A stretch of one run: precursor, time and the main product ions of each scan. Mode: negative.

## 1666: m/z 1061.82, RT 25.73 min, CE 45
132.09; 321 / 159.35; 335 / 206.54; 288 / 210.81; 380 / 213.64; 360 / 226.95; 430 / 238.43; 366 / 256.61; 308 / 276.42; 324 / 290.45; 306 / 308.16; 377 / 310.16; 362 / 618.85; 396 / 636.49; 359 / 896.63; 391 / 1061.81; 1000

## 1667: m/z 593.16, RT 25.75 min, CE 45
113.50; 259 / 123.20; 297 / 133.97; 245 / 186.01; 319 / 216.69; 280 / 227.61; 260 / 306.61; 299 / 309.55; 286 / 353.47; 281 / 482.78; 247 / 547.81; 303 / 593.16; 1000

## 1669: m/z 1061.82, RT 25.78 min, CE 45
113.77; 312 / 143.02; 296 / 183.46; 324 / 206.56; 344 / 241.42; 328 / 290.61; 314 / 325.01; 324 / 353.93; 354 / 377.49; 353 / 381.05; 356 / 416.18; 306 / 467.02; 304 / 599.22; 323 / 753.36; 391 / 975.66; 338 / 1015.04; 351 / 1061.83; 1000

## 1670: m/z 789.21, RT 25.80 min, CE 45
107.09; 118 / 118.01; 100 / 148.01; 120 / 151.44; 99 / 153.90; 109 / 193.17; 129 / 209.50; 135 / 242.26; 112 / 263.34; 139 / 306.73; 104 / 353.04; 98 / 377.63; 118 / 789.21; 1000

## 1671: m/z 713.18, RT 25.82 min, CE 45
104.86; 220 / 105.67; 212 / 120.85; 236 / 134.67; 198 / 135.23; 209 / 136.11; 203 / 212.25; 227 / 212.92; 226 / 229.99; 255 / 274.37; 218 / 281.84; 248 / 377.81; 233 / 381.58; 238 / 390.77; 191 / 424.15; 220 / 481.52; 208 / 497.83; 220 / 640.65; 243 / 669.19; 505 / 713.18; 1000

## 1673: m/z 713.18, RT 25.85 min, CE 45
101.33; 160 / 109.01; 207 / 111.10; 158 / 117.91; 143 / 131.14; 161 / 153.30; 191 / 158.16; 171 / 170.55; 187 / 196.90; 200 / 260.00; 161 / 289.29; 202 / 401.20; 161 / 430.19; 186 / 713.18; 1000 / 713.31; 149

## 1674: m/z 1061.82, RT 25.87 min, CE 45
102.03; 521 / 104.98; 623 / 118.06; 621 / 119.26; 591 / 139.04; 604 / 145.11; 587 / 165.81; 571 / 172.66; 630 / 232.86; 635 / 259.51; 589 / 283.26; 1000 / 407.63; 704 / 486.75; 651 / 559.68; 686 / 597.06; 668 / 742.50; 616 / 975.25; 648 / 980.33; 755

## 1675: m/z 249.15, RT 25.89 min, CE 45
112.89; 289 / 126.19; 266 / 136.40; 260 / 151.25; 265 / 159.84; 271 / 165.42; 267 / 192.63; 277 / 230.36; 304 / 249.15; 1000

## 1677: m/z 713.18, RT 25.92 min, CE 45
110.34; 162 / 111.59; 198 / 126.35; 189 / 127.43; 153 / 128.66; 177 / 130.92; 180 / 139.66; 160 / 149.98; 152 / 152.74; 176 / 160.13; 194 / 241.70; 171 / 321.98; 219 / 335.79; 159 / 338.98; 160 / 361.80; 197 / 378.84; 173 / 387.72; 178 / 400.20; 203 / 591.73; 160 / 669.20; 354 / 713.18; 1000

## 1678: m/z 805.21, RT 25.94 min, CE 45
106.32; 288 / 106.39; 279 / 110.90; 332 / 113.54; 362 / 113.68; 283 / 117.24; 302 / 120.78; 319 / 124.91; 354 / 125.62; 416 / 135.39; 362 / 138.19; 270 / 141.41; 306 / 142.32; 281 / 160.82; 278 / 177.23; 327 / 196.81; 341 / 207.41; 282 / 239.33; 322 / 245.52; 268 / 464.10; 289 / 486.85; 275 / 508.00; 264 / 545.38; 279 / 571.21; 361 / 659.34; 364 / 805.21; 1000

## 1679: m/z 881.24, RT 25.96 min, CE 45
117.14; 496 / 142.97; 337 / 237.01; 461 / 246.72; 345 / 259.52; 393 / 319.37; 345 / 397.37; 385 / 506.10; 423 / 544.17; 396 / 569.57; 422 / 881.25; 1000

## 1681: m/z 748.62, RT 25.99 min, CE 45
114.57; 62 / 124.27; 73 / 148.14; 70 / 199.25; 66 / 208.19; 58 / 210.61; 60 / 243.66; 70 / 265.67; 71 / 280.00; 67 / 281.15; 68 / 340.61; 90 / 452.62; 75 / 540.05; 91 / 577.41; 74 / 591.14; 68 / 679.59; 69 / 748.61; 1000

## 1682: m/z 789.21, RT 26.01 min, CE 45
127.88; 108 / 128.61; 117 / 149.37; 109 / 163.74; 122 / 165.76; 128 / 199.82; 116 / 259.04; 112 / 294.45; 104 / 376.19; 113 / 547.56; 112 / 603.50; 117 / 615.78; 111 / 626.12; 104 / 642.56; 92 / 774.58; 102 / 789.21; 1000

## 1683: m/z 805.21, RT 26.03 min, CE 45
102.36; 319 / 116.28; 367 / 127.27; 328 / 137.49; 396 / 142.59; 426 / 144.54; 380 / 146.01; 334 / 160.85; 304 / 173.35; 364 / 189.74; 330 / 191.65; 362 / 227.21; 311 / 253.64; 356 / 368.79; 326 / 427.20; 321 / 459.94; 344 / 526.17; 356 / 529.89; 395 / 533.31; 354 / 591.32; 351 / 606.93; 430 / 634.31; 398 / 709.45; 366 / 729.97; 320 / 737.03; 336 / 805.20; 1000

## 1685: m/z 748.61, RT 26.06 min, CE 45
110.71; 44 / 114.78; 49 / 120.71; 45 / 143.58; 45 / 147.48; 38 / 157.85; 41 / 165.82; 43 / 167.81; 44 / 183.86; 41 / 227.16; 44 / 234.56; 50 / 282.05; 46 / 376.98; 47 / 427.07; 44 / 431.75; 47 / 499.90; 45 / 512.55; 46 / 668.13; 47 / 748.62; 1000

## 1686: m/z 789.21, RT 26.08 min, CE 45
100.93; 103 / 114.13; 100 / 115.49; 128 / 147.61; 130 / 171.28; 112 / 172.77; 108 / 175.59; 108 / 189.48; 111 / 207.40; 113 / 246.02; 112 / 264.27; 136 / 266.98; 104 / 330.23; 134 / 461.91; 113 / 520.32; 103 / 572.46; 136 / 673.64; 110 / 787.61; 106 / 789.21; 1000

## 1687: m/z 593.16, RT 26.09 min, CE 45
100.93; 204 / 102.53; 205 / 111.76; 212 / 126.30; 193 / 144.74; 226 / 178.52; 180 / 193.07; 205 / 261.75; 210 / 341.78; 202 / 407.50; 202 / 481.08; 191 / 593.16; 1000

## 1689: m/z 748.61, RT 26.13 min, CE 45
145.79; 58 / 157.37; 69 / 166.14; 62 / 168.57; 67 / 176.36; 62 / 199.13; 69 / 238.22; 62 / 245.32; 81 / 248.05; 61 / 347.27; 79 / 595.00; 65 / 663.60; 62 / 726.47; 95 / 748.61; 1000

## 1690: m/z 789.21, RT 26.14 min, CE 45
101.14; 101 / 105.53; 98 / 105.95; 109 / 107.50; 130 / 115.37; 103 / 167.29; 98 / 173.90; 103 / 180.23; 99 / 221.73; 104 / 235.14; 84 / 235.15; 83 / 375.14; 102 / 501.36; 108 / 540.63; 108 / 789.21; 1000

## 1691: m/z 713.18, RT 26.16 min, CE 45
111.03; 193 / 129.61; 168 / 134.32; 182 / 139.59; 178 / 147.39; 172 / 156.02; 215 / 209.36; 150 / 214.17; 168 / 220.06; 176 / 239.03; 208 / 245.46; 184 / 288.14; 205 / 313.28; 175 / 352.64; 154 / 352.66; 154 / 357.33; 230 / 416.68; 179 / 427.10; 169 / 713.18; 1000

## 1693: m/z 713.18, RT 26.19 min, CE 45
104.40; 203 / 120.56; 196 / 121.15; 241 / 129.35; 228 / 130.69; 213 / 202.47; 220 / 242.45; 185 / 245.30; 193 / 278.26; 215 / 292.03; 222 / 365.30; 215 / 392.93; 191 / 446.03; 219 / 452.41; 257 / 491.54; 213 / 576.36; 237 / 594.42; 208 / 650.63; 264 / 669.18; 429 / 697.68; 257 / 701.16; 206 / 713.18; 1000

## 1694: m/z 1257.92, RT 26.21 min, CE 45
119.45; 688 / 132.99; 680 / 150.14; 603 / 177.18; 625 / 178.37; 680 / 212.36; 708 / 212.37; 700 / 222.13; 678 / 313.18; 681 / 313.89; 804 / 316.23; 651 / 319.66; 696 / 329.46; 585 / 381.26; 712 / 511.89; 776 / 545.75; 640 / 950.88; 790 / 1072.00; 687 / 1079.47; 711 / 1252.61; 812 / 1257.93; 1000

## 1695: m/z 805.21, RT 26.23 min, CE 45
100.83; 449 / 103.71; 479 / 115.53; 420 / 117.35; 466 / 126.25; 453 / 133.27; 453 / 141.08; 429 / 141.21; 535 / 154.30; 487 / 173.42; 405 / 177.47; 434 / 187.12; 445 / 238.19; 446 / 335.39; 458 / 346.09; 502 / 391.64; 484 / 507.86; 491 / 574.00; 424 / 805.20; 1000

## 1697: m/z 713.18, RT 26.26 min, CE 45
117.71; 239 / 119.66; 238 / 124.83; 218 / 219.25; 187 / 277.74; 206 / 381.57; 244 / 436.89; 203 / 520.34; 232 / 669.18; 442 / 713.18; 1000

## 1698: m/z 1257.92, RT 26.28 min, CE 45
107.28; 607 / 110.30; 578 / 110.64; 562 / 132.05; 557 / 138.21; 604 / 149.76; 759 / 153.91; 601 / 188.01; 661 / 202.81; 646 / 342.52; 566 / 372.24; 766 / 518.91; 676 / 635.81; 600 / 1124.82; 714 / 1129.32; 1000 / 1224.44; 610

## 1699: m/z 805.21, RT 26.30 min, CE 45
103.12; 217 / 109.23; 214 / 116.54; 262 / 133.91; 219 / 143.81; 225 / 154.66; 261 / 199.60; 252 / 207.64; 222 / 403.39; 255 / 412.97; 287 / 432.59; 212 / 492.50; 261 / 590.28; 227 / 657.84; 260 / 663.29; 240 / 689.12; 250 / 756.90; 336 / 805.20; 1000

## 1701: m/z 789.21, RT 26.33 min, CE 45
102.08; 123 / 103.41; 107 / 118.00; 107 / 151.61; 97 / 192.74; 109 / 231.70; 111 / 328.87; 122 / 345.16; 98 / 447.03; 106 / 538.57; 101 / 565.32; 102 / 789.21; 1000

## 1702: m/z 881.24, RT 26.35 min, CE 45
120.35; 369 / 121.76; 330 / 123.32; 394 / 221.20; 324 / 246.80; 352 / 347.10; 331 / 408.32; 382 / 647.42; 299 / 881.24; 1000

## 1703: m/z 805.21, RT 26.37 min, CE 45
101.94; 415 / 108.46; 406 / 111.77; 371 / 111.77; 346 / 115.11; 359 / 117.50; 462 / 126.25; 447 / 191.25; 362 / 211.52; 396 / 309.79; 395 / 314.91; 501 / 316.13; 403 / 474.52; 398 / 547.89; 406 / 643.34; 463 / 805.21; 1000

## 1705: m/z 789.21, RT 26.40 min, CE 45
110.13; 106 / 197.39; 93 / 220.61; 130 / 250.43; 109 / 333.60; 108 / 789.21; 1000

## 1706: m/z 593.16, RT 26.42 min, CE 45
108.64; 266 / 110.98; 312 / 119.25; 309 / 128.46; 258 / 128.83; 281 / 131.82; 272 / 137.74; 262 / 205.96; 239 / 211.83; 303 / 250.16; 235 / 282.97; 247 / 337.64; 260 / 350.28; 288 / 413.78; 263 / 540.41; 249 / 568.46; 278 / 582.35; 276 / 593.16; 1000

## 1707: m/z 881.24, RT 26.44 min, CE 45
126.10; 297 / 145.43; 407 / 218.94; 324 / 358.11; 514 / 410.10; 369 / 453.74; 417 / 491.65; 330 / 881.24; 1000

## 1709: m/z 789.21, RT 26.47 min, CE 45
115.32; 103 / 122.60; 108 / 122.75; 112 / 174.54; 120 / 177.81; 126 / 182.96; 103 / 210.15; 118 / 236.46; 123 / 241.76; 101 / 263.05; 103 / 278.17; 105 / 310.61; 105 / 315.43; 121 / 342.83; 112 / 359.56; 103 / 420.25; 96 / 463.16; 101 / 470.02; 105 / 610.68; 107 / 789.21; 1000

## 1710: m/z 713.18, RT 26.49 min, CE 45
114.01; 245 / 116.72; 221 / 118.46; 252 / 160.58; 207 / 166.43; 199 / 192.77; 234 / 232.45; 243 / 235.72; 194 / 267.83; 196 / 279.32; 220 / 331.13; 235 / 333.06; 208 / 355.53; 203 / 400.46; 198 / 449.37; 187 / 502.07; 179 / 553.68; 211 / 622.29; 228 / 669.19; 539 / 713.18; 1000

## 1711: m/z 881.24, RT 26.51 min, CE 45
105.19; 280 / 126.69; 281 / 133.04; 285 / 136.27; 282 / 140.17; 313 / 143.66; 265 / 190.69; 270 / 192.44; 320 / 213.32; 300 / 273.39; 248 / 389.81; 271 / 402.38; 248 / 408.22; 280 / 441.56; 290 / 442.74; 302 / 472.49; 274 / 559.07; 314 / 660.67; 315 / 881.23; 1000

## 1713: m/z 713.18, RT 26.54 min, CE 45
117.17; 171 / 189.12; 170 / 238.15; 167 / 242.01; 148 / 245.74; 179 / 256.53; 161 / 265.35; 171 / 303.26; 173 / 613.23; 192 / 656.71; 203 / 669.18; 261 / 693.35; 204 / 713.18; 1000

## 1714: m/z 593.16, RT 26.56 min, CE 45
110.00; 195 / 116.20; 205 / 130.85; 190 / 135.90; 188 / 150.95; 172 / 161.03; 198 / 201.61; 175 / 214.74; 196 / 218.99; 185 / 233.38; 186 / 258.12; 208 / 258.16; 211 / 270.63; 266 / 288.61; 195 / 316.34; 197 / 317.50; 172 / 593.16; 1000

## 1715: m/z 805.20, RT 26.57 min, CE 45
105.18; 566 / 106.34; 515 / 110.98; 483 / 117.51; 428 / 131.25; 455 / 178.75; 459 / 182.06; 548 / 182.45; 406 / 186.18; 443 / 200.86; 428 / 221.75; 488 / 228.66; 498 / 264.43; 454 / 370.07; 469 / 592.60; 517 / 805.20; 1000

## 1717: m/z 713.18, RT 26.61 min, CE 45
111.37; 155 / 115.48; 144 / 125.02; 156 / 130.72; 142 / 134.23; 149 / 154.20; 186 / 208.52; 168 / 224.09; 184 / 259.12; 145 / 352.08; 181 / 371.45; 153 / 512.44; 143 / 669.19; 378 / 713.18; 1000

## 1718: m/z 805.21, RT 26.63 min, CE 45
113.25; 299 / 130.39; 369 / 161.57; 426 / 168.82; 283 / 169.31; 303 / 171.65; 310 / 184.02; 389 / 211.09; 257 / 219.71; 351 / 272.53; 317 / 426.23; 393 / 443.44; 278 / 520.65; 298 / 671.30; 268 / 732.06; 287 / 746.15; 305 / 805.20; 1000

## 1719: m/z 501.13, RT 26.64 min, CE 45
112.15; 268 / 114.35; 248 / 119.08; 245 / 130.37; 253 / 151.64; 281 / 154.90; 289 / 159.81; 282 / 162.11; 286 / 167.23; 266 / 171.64; 315 / 193.44; 304 / 223.57; 252 / 240.09; 228 / 408.84; 272 / 501.13; 1000

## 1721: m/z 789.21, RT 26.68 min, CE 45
109.97; 103 / 142.06; 89 / 202.19; 93 / 241.27; 122 / 244.38; 98 / 342.14; 93 / 366.85; 104 / 458.61; 107 / 470.58; 121 / 558.17; 98 / 579.60; 87 / 589.19; 97 / 655.29; 98 / 789.21; 1000

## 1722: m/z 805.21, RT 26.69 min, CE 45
105.16; 191 / 107.33; 223 / 149.44; 212 / 151.48; 267 / 255.54; 241 / 259.01; 246 / 390.03; 204 / 431.91; 232 / 496.76; 241 / 578.34; 220 / 685.13; 213 / 805.21; 1000

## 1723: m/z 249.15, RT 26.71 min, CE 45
100.43; 889 / 102.52; 887 / 105.69; 876 / 107.42; 750 / 110.41; 859 / 111.57; 796 / 162.45; 860 / 174.10; 964 / 177.04; 953 / 192.75; 971 / 197.11; 880 / 208.78; 1000

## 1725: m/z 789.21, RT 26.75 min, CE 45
112.62; 99 / 114.70; 105 / 117.00; 101 / 132.98; 94 / 153.22; 85 / 190.72; 105 / 198.67; 100 / 212.15; 115 / 224.41; 102 / 242.13; 115 / 351.55; 100 / 524.92; 112 / 581.87; 111 / 621.88; 100 / 789.21; 1000

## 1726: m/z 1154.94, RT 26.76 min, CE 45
102.02; 636 / 106.37; 596 / 108.91; 592 / 111.85; 565 / 115.23; 634 / 126.96; 662 / 132.28; 565 / 197.08; 724 / 242.78; 646 / 324.04; 636 / 411.39; 573 / 473.32; 638 / 476.34; 761 / 499.28; 574 / 523.61; 552 / 589.17; 625 / 745.11; 558 / 862.61; 526 / 1093.44; 645 / 1129.37; 1000

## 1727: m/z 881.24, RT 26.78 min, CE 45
103.52; 222 / 128.16; 198 / 128.17; 202 / 135.72; 232 / 138.35; 212 / 146.44; 230 / 160.42; 234 / 175.09; 220 / 197.90; 235 / 200.93; 235 / 207.73; 231 / 214.82; 284 / 221.32; 266 / 226.48; 256 / 245.20; 215 / 293.53; 208 / 474.70; 253 / 474.76; 216 / 595.64; 242 / 749.19; 244 / 763.84; 237 / 881.23; 1000

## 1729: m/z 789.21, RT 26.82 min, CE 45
107.29; 94 / 112.18; 83 / 117.24; 96 / 126.54; 99 / 153.22; 85 / 155.00; 85 / 173.84; 95 / 186.25; 92 / 193.45; 97 / 334.66; 109 / 335.99; 117 / 417.75; 120 / 439.11; 91 / 440.79; 93 / 586.94; 98 / 752.07; 106 / 757.31; 95 / 789.21; 1000

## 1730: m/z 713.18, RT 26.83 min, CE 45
101.32; 181 / 103.12; 176 / 106.54; 167 / 106.71; 199 / 119.75; 172 / 125.47; 160 / 150.43; 187 / 162.99; 175 / 199.84; 182 / 209.96; 179 / 210.27; 181 / 227.65; 169 / 341.14; 158 / 478.79; 190 / 660.39; 164 / 669.19; 349 / 670.22; 204 / 713.18; 1000

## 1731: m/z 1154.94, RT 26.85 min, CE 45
118.41; 399 / 134.56; 460 / 167.63; 432 / 187.17; 432 / 207.57; 464 / 277.99; 448 / 314.88; 434 / 323.74; 548 / 331.19; 479 / 333.34; 451 / 351.49; 496 / 355.17; 523 / 415.07; 457 / 415.27; 424 / 415.78; 520 / 550.88; 469 / 655.69; 478 / 761.87; 454 / 1129.36; 1000

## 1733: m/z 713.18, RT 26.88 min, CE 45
102.16; 150 / 104.84; 149 / 123.46; 140 / 123.98; 132 / 124.29; 169 / 126.90; 159 / 132.95; 152 / 140.37; 133 / 143.31; 145 / 153.23; 135 / 154.84; 134 / 191.95; 129 / 196.93; 143 / 208.45; 129 / 208.50; 145 / 211.37; 131 / 262.80; 147 / 329.57; 150 / 445.71; 141 / 513.67; 141 / 579.00; 149 / 669.20; 306 / 713.18; 1000

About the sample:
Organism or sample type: Hevea confusa
MS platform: Thermo LTQ XL
Method: negative mode, reversed phase C18
Material: latex
Sample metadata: species: H. confusa; chromatography: Reversed phase; CERI L-column3 C18 Metal-Free column (100 x 2mm, 2µm); sample source: Latex
Study: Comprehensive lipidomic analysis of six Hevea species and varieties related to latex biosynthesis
